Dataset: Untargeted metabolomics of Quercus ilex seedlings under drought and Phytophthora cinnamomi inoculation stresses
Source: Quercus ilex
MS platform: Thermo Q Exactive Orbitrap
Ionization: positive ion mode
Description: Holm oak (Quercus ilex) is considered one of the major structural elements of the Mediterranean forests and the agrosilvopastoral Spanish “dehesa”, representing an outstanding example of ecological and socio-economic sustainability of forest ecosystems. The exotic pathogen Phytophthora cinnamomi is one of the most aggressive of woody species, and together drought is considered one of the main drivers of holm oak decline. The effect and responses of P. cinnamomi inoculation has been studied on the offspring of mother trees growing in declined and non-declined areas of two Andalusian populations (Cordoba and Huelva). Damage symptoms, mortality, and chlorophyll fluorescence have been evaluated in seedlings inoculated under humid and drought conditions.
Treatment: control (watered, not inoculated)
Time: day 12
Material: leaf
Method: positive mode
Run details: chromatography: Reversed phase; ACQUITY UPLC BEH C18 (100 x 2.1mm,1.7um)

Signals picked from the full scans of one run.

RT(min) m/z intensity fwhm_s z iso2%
7.28 327.289 1.9e6 7 1 -
7.28 351.141 1.4e6 4 - -
7.30 423.235 8.6e6 3 1 -
7.30 221.190 4.4e6 6 1 -
7.30 383.242 4.1e6 3 1 -
7.30 575.245 3.7e6 4 1 -
7.30 149.132 2.2e6 5 - -
7.30 418.279 2.1e6 3 - -
7.30 135.080 1.9e6 5 - -
7.30 605.256 1.7e6 4 - -
7.30 237.148 1.6e6 3 - -
7.30 570.290 1.5e6 3 - -
7.30 267.193 1.4e6 3 - -
7.30 389.180 1.2e6 5 - -
7.30 401.253 1.2e6 3 - -
7.30 227.200 1.1e6 3 - -
7.31 123.044 6.7e6 4 - -
7.31 543.240 6.5e6 3 1 -
7.31 224.128 2.5e6 3 - -
7.31 441.245 2.2e6 8 - -
7.31 105.033 1.4e6 3 - -
7.31 487.215 1.2e6 3 - -
7.31 207.138 1.1e6 39 - -
7.31 411.271 1.1e6 9 - -
7.32 239.200 2.9e6 4 - -
7.32 279.193 1.7e6 5 - -
7.32 679.329 1.1e6 4 - -
7.34 367.151 7.0e6 3 1 -
7.34 327.158 3.8e6 3 1 -
7.34 362.195 2.0e6 3 - -
7.34 265.104 1.9e6 4 - -
7.34 345.169 1.8e6 3 - -
7.34 513.266 1.1e6 11 - -
7.35 499.214 4.8e6 5 1 -
7.35 644.951 1.5e6 5 2 -
7.35 253.177 1.2e6 6 - -
7.38 525.230 2.3e6 7 1 -
7.38 425.214 1.3e6 4 - -
7.39 395.203 3.2e6 3 - -
7.39 515.224 2.7e6 4 1 -
7.39 214.180 1.4e6 5 - -
7.39 268.188 1.3e6 4 - -
7.41 219.174 4.3e6 4 1 -
7.41 637.154 3.0e6 4 1 -
7.41 343.284 2.8e6 6 1 -
7.41 277.177 2.6e6 5 1 -
7.41 545.235 2.5e6 3 1 -
7.41 659.136 2.2e6 4 1 -
7.41 477.245 1.8e6 4 - -
7.41 249.109 1.7e6 4 - -
7.42 439.229 7.4e6 4 1 -
7.42 577.224 6.3e6 4 1 -
7.42 237.184 2.0e6 5 - -
7.42 175.148 1.6e6 7 - -
7.42 457.204 1.4e6 4 - -
7.42 255.195 1.4e6 4 - -
7.42 383.243 1.4e6 5 - -
7.42 615.206 1.2e6 4 - -
7.42 637.188 1.2e6 6 - -
7.43 547.344 9.2e6 5 1 5
7.43 279.193 4.5e6 4 1 -
7.43 251.161 4.5e6 3 - -
7.43 213.146 4.3e6 3 - -
7.43 231.135 3.2e6 4 - -
7.43 525.362 3.1e6 5 1 -
7.43 579.313 2.4e6 8 1 -
7.43 257.211 2.2e6 4 - -
7.43 211.169 2.0e6 5 - -
7.43 173.132 1.2e6 6 - -
7.43 282.158 1.1e6 5 - -
7.43 507.220 1.1e6 5 - -
7.43 499.250 1.1e6 5 - -
7.43 246.206 1.1e6 3 - -
7.45 681.345 1.6e6 3 - -
7.45 485.235 1.5e6 6 1 -
7.45 327.158 1.3e6 4 - -
7.46 291.120 1.6e6 4 - -
7.46 641.313 1.3e6 6 1 -
7.46 507.330 1.3e6 5 1 -
7.48 123.117 6.8e6 4 1 -
7.48 423.235 5.9e6 7 1 -
7.48 238.177 5.5e6 3 - -
7.48 216.195 5.3e6 3 - -
7.48 439.193 3.3e6 4 1 -
7.48 137.132 2.9e6 5 - -
7.48 701.493 2.7e6 4 2 -
7.48 107.085 2.6e6 5 - -
7.48 418.279 1.9e6 4 - -
7.48 139.111 1.7e6 6 - -
7.48 95.085 1.2e6 4 - -
7.49 441.209 1.8e6 6 1 -
7.49 679.511 1.2e6 3 2 -
7.49 690.502 1.2e6 4 2 -
7.50 487.214 5.5e6 5 1 -
7.50 441.245 3.0e6 7 1 -
7.50 482.259 1.2e6 4 - -
7.50 437.214 1.2e6 5 - -
7.52 547.214 8.1e6 3 1 -
7.52 231.099 4.8e6 6 1 -
7.52 494.235 2.7e6 3 1 -
